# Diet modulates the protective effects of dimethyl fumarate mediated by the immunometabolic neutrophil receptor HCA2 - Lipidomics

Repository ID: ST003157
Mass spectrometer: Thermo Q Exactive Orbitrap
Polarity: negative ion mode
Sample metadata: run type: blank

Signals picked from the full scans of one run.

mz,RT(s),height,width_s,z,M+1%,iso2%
1519.337,1408,2.4e4,29,-,-,-
692.875,1408,2.2e4,93,-,-,-
761.495,1408,2.0e4,58,-,-,-
453.927,1408,1.9e4,135,-,-,-
667.372,1408,1.8e4,8,-,-,-
1522.337,1408,1.6e4,9,-,-,-
930.681,1410,2.5e4,48,-,-,-
1382.182,1410,2.5e4,118,-,-,-
1419.245,1410,2.4e4,139,-,-,-
1475.306,1410,2.3e4,14,-,-,-
920.651,1410,2.2e4,18,-,-,-
1217.777,1410,2.2e4,31,-,-,-
1466.273,1410,2.0e4,23,-,-,-
762.490,1410,1.8e4,13,-,-,-
743.492,1410,1.8e4,36,-,-,-
1670.523,1410,1.7e4,23,-,-,-
511.886,1410,1.6e4,15,-,-,-
734.459,1411,2.1e4,14,-,-,-
817.558,1411,1.7e4,18,-,-,-
1185.963,1411,1.7e4,19,-,-,-
797.852,1411,1.7e4,8,-,-,-
835.857,1412,2.7e4,212,-,-,-
906.827,1412,2.3e4,20,-,-,-
1575.394,1412,1.9e4,27,1,124,-
1105.813,1412,1.9e4,16,-,-,-
498.143,1412,1.9e4,58,-,-,-
903.845,1412,1.6e4,22,-,-,-
937.838,1412,1.5e4,15,-,-,-
494.912,1414,2.0e4,19,-,-,-
1394.718,1414,2.0e4,15,-,-,-
1210.101,1415,2.7e4,169,-,-,-
643.852,1415,2.2e4,31,-,-,-
1040.809,1415,2.2e4,34,-,-,-
740.852,1415,2.2e4,89,-,-,-
1066.810,1415,2.0e4,58,-,-,-
688.846,1415,1.9e4,31,-,-,-
720.830,1415,1.8e4,11,-,-,-
428.070,1415,1.6e4,26,-,-,-
312.173,1415,1.6e4,51,-,-,-
1071.774,1417,2.2e4,17,-,-,-
